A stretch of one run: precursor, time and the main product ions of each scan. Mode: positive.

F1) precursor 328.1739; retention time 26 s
85.0649:2 88.9486:2 121.0632:48 123.0425:5 132.1033:3 136.0735:32 144.1014:2 147.0423:5 150.0553:3 165.0500:12 166.1208:24 182.0789:52 183.0778:3 188.0193:3 202.0365:2 219.1098:2 255.0331:2 265.1402:2 271.0929:2 285.1056:2 297.1112:2 328.1727:100

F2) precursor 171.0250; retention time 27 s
84.9545:2 86.0936:4 87.0070:3 98.0272:3 102.0530:2 114.0552:3 124.0372:3 130.0481:4 136.0764:2 142.0480:45 142.1482:2 143.0522:5 143.9928:2 153.0577:3 153.1327:2 154.1228:2 171.0259:100

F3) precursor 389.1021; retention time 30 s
97.0261:6 101.0550:3 102.0518:4 122.0718:6 128.9809:3 140.0776:4 141.0819:4 177.0568:6 187.0588:3 189.0059:4 191.0175:5 227.0435:5 228.9987:4 257.0741:4 263.0400:3 268.1173:4 281.0528:5 301.1392:3 313.0670:10 379.2406:3 387.1359:4 389.1005:100

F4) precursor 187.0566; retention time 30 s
81.0310:10 83.0492:9 102.0555:12 103.0060:8 112.0765:12 130.0474:9 134.9675:12 140.0769:15 144.0654:18 144.1002:9 150.0017:13 153.0392:8 164.9813:13 166.0204:10 167.0429:11 168.1180:12 168.9732:11 169.0496:11 171.0573:17 177.0094:10 177.0374:25 187.0553:100

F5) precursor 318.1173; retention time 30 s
86.0882:5 136.0658:9 138.0549:63 139.0622:8 143.1179:7 156.0619:100 157.0680:11 158.1154:5 171.1000:7 188.0307:5 197.0024:14 199.0594:5 216.0471:5 229.0855:5 234.0558:6 254.1016:6 268.0458:8 295.0448:5 316.0992:8 316.1447:28 316.1801:8 318.1175:21

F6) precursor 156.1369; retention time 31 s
83.0866:7 86.9484:4 97.0058:4 98.9910:4 106.9921:5 111.0439:5 113.0344:5 116.9835:6 117.9368:5 123.0558:6 128.0182:6 130.0638:6 132.0816:5 133.9794:6 138.1088:4 138.9920:4 139.0367:10 139.1106:7 143.0279:7 156.1378:100

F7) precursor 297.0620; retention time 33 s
105.0172:5 120.9938:4 121.0612:6 123.0406:4 127.0387:10 129.0181:5 135.1003:4 144.0997:100 145.0451:8 145.1053:7 152.1033:12 153.1079:3 175.0140:6 189.0562:3 193.0167:4 193.0512:4 210.0432:5 211.0601:8 231.0480:6 279.0494:4 297.0609:18

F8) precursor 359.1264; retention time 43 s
110.0588:10 238.0768:4 238.1066:100 239.1141:6 359.1245:12

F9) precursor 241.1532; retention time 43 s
85.0654:11 133.0823:7 145.0238:7 148.0178:8 155.0455:8 161.0999:6 162.0245:10 169.0418:6 173.0640:9 184.0388:7 187.0782:8 189.0536:13 192.0408:7 196.0999:7 202.0745:7 205.0495:10 210.0394:8 219.1223:8 227.9539:7 232.0563:8 233.0643:7 241.1551:100

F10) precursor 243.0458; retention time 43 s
99.0428:6 118.0695:5 121.0610:6 127.9956:7 147.0510:6 149.1128:6 154.0396:7 166.0719:6 187.0413:5 188.0427:5 189.0538:28 190.0544:6 193.0424:5 201.0552:8 215.0700:6 216.0437:6 221.0653:8 226.0704:12 228.8350:6 233.0645:5 235.9475:6 243.0447:100

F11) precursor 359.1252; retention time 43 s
110.0571:15 111.0623:4 133.0323:4 137.0578:10 140.0685:4 151.0385:6 195.0771:4 196.0970:7 238.1052:100 239.1081:18 269.1224:4 315.1323:4 359.1263:15

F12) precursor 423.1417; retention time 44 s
127.0201:7 127.0568:8 145.0256:8 171.0133:11 172.0421:46 173.0437:13 177.0557:47 180.0646:21 211.8757:9 212.0361:13 213.0673:14 244.0454:12 255.0793:13 259.0727:9 260.0647:10 261.0811:11 301.0849:10 337.0934:7 339.0984:9 403.1156:7 421.1275:45 423.1407:100

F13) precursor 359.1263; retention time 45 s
110.0589:79 123.0700:29 137.0550:40 151.0377:83 177.0013:17 179.0384:16 186.9865:20 195.0683:16 196.0978:69 197.0842:27 198.9817:19 238.1040:100 239.1104:26 254.1233:24 270.1143:21 283.0883:19 313.0407:20 321.0893:23 338.0746:17 341.0779:31 357.1264:16 359.1231:28

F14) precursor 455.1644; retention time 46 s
85.0282:6 142.0528:4 146.0583:16 150.0532:4 163.0499:5 164.0674:16 176.0670:22 181.1006:5 189.1020:10 202.0712:5 207.1127:39 216.0670:6 218.0726:5 233.0736:8 249.1238:13 250.1254:5 265.0203:5 274.9529:4 391.4132:5 394.1054:10 417.0606:5 455.1645:100

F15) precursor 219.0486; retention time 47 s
101.0196:6 103.0360:21 104.0418:5 114.0898:5 115.0549:4 117.0158:18 132.1030:10 144.0414:5 145.0119:100 146.0220:6 147.0231:10 159.0642:4 173.1276:4 191.0304:4 196.0526:4 197.0589:5 206.0373:4 208.9819:6 215.0577:7 216.0309:4 216.0592:4 219.0462:80

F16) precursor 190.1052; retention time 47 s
85.0625:6 93.8966:4 100.0289:4 115.0510:6 128.1101:5 130.0617:3 141.9807:4 144.0227:5 144.0992:15 148.0732:15 148.1004:13 152.9513:4 160.0745:100 160.9737:5 161.0586:4 161.0736:5 167.9749:4 170.0113:5 171.0319:7 177.0564:5 190.1068:11

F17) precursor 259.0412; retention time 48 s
88.0369:6 116.0693:14 134.0463:6 135.0056:7 143.0518:6 180.0462:6 184.0500:8 185.1322:6 201.0554:12 203.0717:9 208.0514:6 217.0122:6 217.0497:20 218.9277:7 227.0628:13 229.0458:34 229.0876:12 231.1065:6 234.9556:9 244.0741:10 252.9484:9 259.0414:100

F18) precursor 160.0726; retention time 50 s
97.0610:4 97.9679:5 98.9727:8 114.0538:12 115.0531:4 116.0719:12 116.9769:5 122.0657:8 125.0502:5 132.0788:6 133.0739:5 134.0588:7 141.9548:14 142.0662:5 150.0340:8 160.0741:100

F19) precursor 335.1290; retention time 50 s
84.0292:4 85.0253:4 95.0503:4 128.0691:5 130.0269:7 144.0984:19 145.0513:4 150.0685:4 154.0858:5 162.0553:4 177.0456:7 182.0848:4 198.1170:4 205.0648:9 215.0473:4 217.0193:6 271.1151:4 292.1112:4 304.9570:4 333.0599:4 333.1158:8 335.1310:100

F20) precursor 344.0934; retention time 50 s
97.0246:7 105.0338:5 116.0711:5 138.0516:33 152.0474:8 177.0244:6 182.0216:7 182.0417:26 185.0403:9 207.0587:6 218.0800:6 227.0678:16 243.9932:6 263.1357:5 270.0644:5 277.0237:7 285.2970:5 301.0924:5 307.0384:5 342.1140:11 342.2876:6 344.0918:100

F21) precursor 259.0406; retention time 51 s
97.0325:3 116.0666:6 128.0636:2 135.0709:3 136.0108:2 140.0745:3 157.1034:3 170.9270:2 178.9887:3 189.0535:6 199.0621:3 205.0485:9 225.0185:3 227.0543:3 227.0712:4 228.0871:3 229.0486:19 236.9515:3 243.1001:4 252.9480:4 254.9589:4 259.0421:100

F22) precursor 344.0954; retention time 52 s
83.0507:8 138.0503:37 145.0872:12 163.0346:19 163.0793:11 169.0575:19 182.0310:19 185.0348:13 198.0089:9 203.9954:9 215.0693:21 227.0630:18 281.0766:8 282.7032:9 297.9975:9 311.1207:11 322.1017:10 326.1884:10 342.0180:11 342.1129:16 342.1537:9 344.0959:100

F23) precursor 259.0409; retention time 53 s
87.0044:8 130.0842:8 172.9704:12 181.0936:7 189.0582:12 192.8231:10 196.9181:8 199.0436:13 200.0647:9 205.0495:20 207.0157:10 213.0519:10 216.0408:9 220.0741:10 223.0592:11 227.0714:23 229.0527:24 234.9527:11 241.1195:8 244.0779:20 252.9435:13 259.0405:100

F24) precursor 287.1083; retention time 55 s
107.0475:8 125.0193:5 125.0718:4 143.9628:4 151.0714:5 156.0653:29 157.0463:4 165.0506:6 175.0446:6 184.0296:4 184.0581:23 185.0090:4 185.0965:4 202.0735:5 220.0513:4 222.0843:4 230.0807:4 244.0602:4 256.0541:4 266.0430:9 275.0534:10 287.1095:100

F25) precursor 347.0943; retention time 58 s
85.0283:4 86.0944:2 121.0336:3 150.0340:2 184.0555:4 186.0458:2 188.0912:3 213.0190:3 239.1293:2 252.0619:2 261.1063:2 285.0875:2 286.0902:2 301.0468:5 303.1024:14 313.0516:2 313.6802:2 328.0914:2 335.0305:3 345.1885:3 345.2303:6 347.0929:100

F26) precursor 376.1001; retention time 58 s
97.0270:8 126.0557:5 136.0597:100 137.0609:10 151.0374:27 152.0416:4 177.0504:6 198.0751:3 229.0644:4 285.1739:4 293.0307:4 356.8830:4 358.1279:4 374.1019:5 374.1533:4 376.0995:60

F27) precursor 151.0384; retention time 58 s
122.0164:12 126.9962:7 127.0141:8 128.0140:6 132.0037:14 132.8989:5 151.0404:100

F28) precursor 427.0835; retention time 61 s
111.0437:12 127.0397:23 129.0545:15 169.0491:21 177.0540:37 180.0838:85 196.0956:12 229.0694:20 233.0239:18 234.9890:14 245.0212:14 291.0607:17 307.9767:13 321.0042:14 338.9946:15 340.1422:13 381.1215:12 381.2014:16 393.1013:15 409.0763:39 425.1057:15 427.0819:100

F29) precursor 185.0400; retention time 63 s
95.0415:5 98.9668:9 148.9581:7 149.0071:8 151.0040:8 159.0360:9 160.9719:11 161.9688:6 172.9662:8 175.0174:5 178.0164:9 178.0453:5 185.0406:100

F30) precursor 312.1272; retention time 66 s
83.0473:100 85.0496:10 87.0057:12 105.0155:31 105.0379:10 106.0232:17 113.0603:11 127.0374:84 145.0468:51 146.0411:10 159.0292:16 213.0409:9 225.0827:12 231.0495:51 233.0265:33 245.0697:11 249.0573:58 265.0564:11 269.0606:10 275.0666:10 293.1042:13 312.1269:10

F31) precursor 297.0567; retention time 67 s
88.0445:15 125.0603:15 135.1212:12 161.0580:19 163.0365:16 193.0445:61 194.9572:13 207.1075:13 208.0978:13 212.0856:14 221.0573:12 225.0087:13 227.0908:13 246.1089:14 257.0143:14 262.0681:12 273.0698:15 276.0700:15 295.1137:17 295.1326:21 295.1718:17 297.0563:100

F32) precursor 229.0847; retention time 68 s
91.0544:4 98.9763:5 106.0375:4 109.0359:5 127.0384:8 134.9952:4 140.1285:5 147.0388:4 159.0446:6 161.0129:4 169.0666:4 175.0406:19 183.0473:4 186.0614:5 187.0346:7 211.0566:5 211.0772:4 213.0521:6 214.0589:14 216.0379:4 225.0319:19 229.0858:100

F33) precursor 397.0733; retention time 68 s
105.0331:10 127.0365:6 136.0346:5 147.0480:5 154.0483:6 215.0184:5 231.0461:5 252.1167:5 257.0296:5 281.1029:6 307.1627:7 309.1835:6 311.0682:14 322.0259:5 345.0438:6 367.0336:5 378.2458:5 383.1163:6 395.0677:5 395.1545:6 395.1806:10 397.0747:100

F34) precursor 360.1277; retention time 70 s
96.0782:4 105.0311:19 107.0881:7 122.0618:8 137.0593:11 148.0469:8 150.0980:4 151.0416:4 155.0750:4 165.0433:4 179.0977:5 179.1464:4 182.0792:6 195.0550:4 198.0161:6 201.1050:6 238.1061:100 239.1083:5 254.9923:4 285.0280:4 298.0423:5 315.1039:13

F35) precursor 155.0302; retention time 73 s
85.0290:4 115.9383:4 121.0896:3 131.9742:3 133.9784:4 136.0762:7 138.0555:8 139.0634:5 141.0301:5 152.9564:5 155.0307:100

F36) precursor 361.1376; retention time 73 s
105.0323:10 151.0114:7 151.0389:100 152.0419:10 165.0160:8 182.0884:7 235.0775:12 236.0717:10 239.0652:11 252.1029:8 280.1003:8 281.0852:11 297.1227:10 298.1111:14 338.1176:7 341.1233:19 343.0759:10 343.1312:16 346.1112:8 359.1302:57 359.2230:11 361.1397:30

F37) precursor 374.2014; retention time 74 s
77.9110:3 85.0257:5 89.0577:9 128.9860:3 133.0838:7 145.0512:3 147.0427:23 149.0564:4 151.0402:7 151.0798:4 163.0371:13 178.1141:3 189.0339:4 195.1219:100 196.1268:4 201.0123:4 234.0689:4 289.0519:5 299.0940:4 342.1280:3 355.1431:4 372.1689:9

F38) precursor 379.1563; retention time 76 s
90.0545:11 129.0545:7 147.0441:8 184.0947:4 202.1083:9 220.1165:100 233.0267:10 233.1478:5 379.1571:16

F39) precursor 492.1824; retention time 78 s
123.1137:4 127.0376:4 146.0587:6 147.0414:10 151.0399:5 174.0738:8 188.0703:12 258.0874:19 260.1003:18 261.1075:4 278.1100:22 286.0800:47 287.0844:8 367.0760:4 395.1308:4 407.1539:36 408.1640:13 433.1273:5 489.1866:5 490.1142:4 490.1839:7 492.1828:100

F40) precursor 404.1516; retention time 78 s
85.0261:12 105.0342:10 124.0373:14 145.0214:12 167.0566:10 177.0547:66 179.0006:10 188.0706:15 205.1001:20 223.1306:12 225.1460:32 242.1050:17 244.1302:16 268.0807:20 333.1078:11 359.1325:14 384.0860:13 388.2182:10 402.0671:14 402.1446:14 402.6502:10 404.1493:100

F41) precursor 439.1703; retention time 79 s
127.0383:3 148.0739:15 149.0778:2 160.0742:53 161.0778:7 190.0843:2 191.1163:7 202.0852:7 364.1409:2 395.1778:3 439.1703:100

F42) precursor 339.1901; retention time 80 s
130.0631:4 136.0731:4 144.0805:5 146.0575:14 147.0422:13 147.0629:8 159.0914:4 166.0873:5 176.0718:5 181.0811:11 188.0684:84 189.0735:7 201.0484:5 205.0952:100 206.1004:11 210.0121:4 275.1376:4 304.1237:5 307.0867:4 337.0118:4 337.0502:40 337.1072:7

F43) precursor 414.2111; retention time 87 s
85.0289:3 112.0773:5 119.0334:4 121.0632:18 122.0669:5 127.0372:8 130.0845:16 136.0603:65 145.0255:6 145.0483:6 147.0437:6 152.1052:18 173.0907:3 174.0739:35 175.0558:8 177.0552:11 352.2105:4 396.1969:8 412.0992:12 412.1424:30 412.1994:4 414.2121:100

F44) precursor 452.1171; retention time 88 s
128.0674:3 136.0370:37 154.0493:100 155.0506:5 177.0577:3 280.0794:49 281.0800:6 298.0920:16 299.0923:4 452.1183:81

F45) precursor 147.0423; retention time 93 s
89.0391:3 90.0402:3 91.0519:5 101.0237:3 105.0665:6 111.0794:3 118.0334:2 119.0455:12 119.0671:2 119.0870:3 129.0523:3 130.0877:3 137.0573:3 147.0425:100

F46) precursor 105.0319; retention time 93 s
77.0394:11 95.0481:11 105.0321:100

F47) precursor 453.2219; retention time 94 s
83.0471:3 127.0367:3 145.0480:3 148.0747:11 160.0394:3 160.0753:41 161.0788:3 177.0543:6 178.0463:10 178.0855:8 191.1153:10 206.0429:30 207.0474:4 218.0813:11 220.0957:3 241.1448:6 242.1132:2 272.1306:3 290.1391:13 404.1714:3 451.2076:6 453.2209:100

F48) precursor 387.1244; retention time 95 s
117.0332:3 145.0261:12 149.0573:3 177.0538:100 178.0577:14 301.1289:7 343.1378:9 385.2393:7 387.1245:58

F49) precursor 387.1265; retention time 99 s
85.0266:12 105.0188:13 105.0316:21 109.0295:9 121.0641:9 127.0369:27 137.0573:15 138.0519:19 145.0331:26 147.0468:11 177.0544:100 178.0553:12 189.0383:14 205.0850:9 207.1338:9 225.0713:11 225.1540:12 241.0770:9 273.1076:9 385.1470:20 385.2309:11 387.1262:58

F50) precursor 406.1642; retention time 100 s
83.0836:6 84.0453:8 116.0168:12 130.0498:6 142.0322:5 144.0091:18 145.0282:16 156.0848:6 159.0831:33 162.0209:100 163.0237:7 177.0536:95 178.0589:8 199.0338:9 233.0284:9 259.1109:26 262.1107:44 279.1363:58 280.1428:5 331.1302:5 333.1436:26 406.1647:27

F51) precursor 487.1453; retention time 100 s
85.0276:13 129.0555:11 147.0660:5 149.0562:6 168.0092:5 177.0538:31 177.1226:5 178.0818:8 179.0322:100 179.0880:5 180.0373:7 193.0506:9 205.1185:7 223.1288:8 265.1148:5 305.1579:5 341.0846:53 342.0920:10 466.2087:6 484.2180:8 485.1600:4 485.2227:8

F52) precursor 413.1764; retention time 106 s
145.0458:4 147.0259:4 163.0602:5 166.0806:6 168.0652:4 177.0491:11 178.0562:5 207.0630:4 211.1048:4 215.1298:4 217.1406:5 253.1807:4 275.0677:4 293.0961:4 339.0878:4 385.0899:4 395.1766:3 401.1557:4 411.1100:6 411.1539:14 411.1941:10 413.1798:100

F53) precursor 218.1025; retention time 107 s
86.0955:13 87.0085:4 104.0336:4 107.0416:4 112.0380:4 116.0342:9 123.0426:4 130.0532:4 130.0804:4 132.0997:5 154.0899:5 156.0213:5 172.0233:4 172.0951:100 174.0890:13 183.1309:4 189.0276:4 196.0845:4 199.1516:4 200.0884:10 201.1611:16 212.9514:5

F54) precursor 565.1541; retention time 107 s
99.0047:9 245.0287:20 271.0604:7 283.0575:36 284.0710:9 291.0336:85 292.0390:10 313.0684:90 314.0732:13 323.0901:9 337.0676:16 349.0687:7 353.0931:11 367.0808:15 379.0777:13 397.0895:11 398.0964:9 415.0992:26 433.1128:100 434.1155:22 563.1413:6 565.1547:93

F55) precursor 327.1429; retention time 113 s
105.0192:9 113.0938:11 119.0889:22 121.0993:11 123.1169:12 145.0477:13 149.0574:42 151.0730:9 159.1133:13 160.1205:9 167.0701:71 177.0567:16 177.1325:10 179.0998:9 187.1080:17 205.1217:77 206.1244:22 207.1153:9 211.0638:10 223.1321:100 224.1377:36 310.1382:11

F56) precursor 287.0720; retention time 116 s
84.0800:4 113.0653:5 124.0713:4 140.0707:5 161.0574:5 167.1623:5 193.0519:4 207.1428:5 211.0558:4 212.1015:4 242.0536:8 246.0411:4 246.1100:5 247.0581:4 253.0763:4 254.0215:4 256.0605:6 266.0944:5 267.1725:5 277.0519:4 285.1812:5 287.0730:100

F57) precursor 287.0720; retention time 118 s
122.0615:9 157.1167:7 161.0158:7 172.0762:8 195.1304:8 201.0095:8 207.0674:24 213.0765:13 219.0645:10 236.1073:8 241.0636:9 242.0439:8 265.0833:13 266.0792:18 267.1774:9 268.1157:10 268.2141:13 269.1268:11 280.9350:8 282.1506:8 285.1743:12 287.0726:100

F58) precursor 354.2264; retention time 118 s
127.0373:3 130.0842:100 131.0891:7 133.0661:4 145.0526:4 207.0649:8 321.0575:10 332.0635:6 336.1373:3 354.2271:68

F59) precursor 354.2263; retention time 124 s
112.8449:3 130.0856:100 131.0874:7 145.0482:12 158.9943:5 159.0234:3 195.1072:3 237.0409:3 249.0617:11 282.0699:4 287.0944:4 294.0488:4 303.0536:4 320.0733:3 322.1022:4 339.0851:3 352.1586:7 354.2259:80

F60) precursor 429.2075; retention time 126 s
85.0269:4 107.0848:4 121.0988:2 123.1138:2 147.1128:3 165.0898:3 177.0504:2 184.0957:2 206.1154:2 233.1111:2 247.0835:2 248.1279:3 266.1811:3 277.0943:2 287.1072:10 313.0870:2 344.0863:2 385.1820:3 418.1270:2 427.1008:3 427.1928:44 429.2091:100

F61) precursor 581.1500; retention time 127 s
149.0634:7 177.0514:10 195.0640:8 274.1275:7 291.0364:7 299.0540:15 300.0602:7 311.0931:11 325.1075:8 329.0643:62 330.0719:10 353.0693:8 353.1039:25 413.0900:16 414.0903:7 431.0972:30 449.1083:36 450.1024:10 451.1085:9 578.2050:7 578.2496:7 581.1478:100

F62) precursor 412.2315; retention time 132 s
85.0277:4 99.0419:4 128.0700:19 142.0845:16 162.0532:4 167.1071:3 173.0678:3 185.0956:3 188.0902:100 189.0964:8 248.1249:6 251.1625:5 375.1581:4 410.1769:8 412.2301:52

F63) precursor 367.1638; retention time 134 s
83.0476:22 127.0415:13 151.0322:14 151.0760:21 175.0383:17 182.0795:29 190.0997:23 191.0794:22 199.0635:14 207.0673:14 212.0798:17 214.0761:14 225.1156:20 233.1106:16 245.1012:23 274.1259:16 305.1513:14 306.1472:14 324.1196:15 336.1189:39 365.1443:32 367.1641:100

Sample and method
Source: Citrus sinensis
Acquired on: maXis 4G
Study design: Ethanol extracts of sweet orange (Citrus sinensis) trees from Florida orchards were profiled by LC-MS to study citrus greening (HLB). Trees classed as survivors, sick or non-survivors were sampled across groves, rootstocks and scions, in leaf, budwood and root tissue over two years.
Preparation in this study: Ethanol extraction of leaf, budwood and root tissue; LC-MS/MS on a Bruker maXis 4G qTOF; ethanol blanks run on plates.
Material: Roots
Strain: Parson Brown scion
Extract: ethanol
Setting: orchard grove
Health: Survivor
Disease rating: 2
Genotype: rootstock Sour Orange
Project: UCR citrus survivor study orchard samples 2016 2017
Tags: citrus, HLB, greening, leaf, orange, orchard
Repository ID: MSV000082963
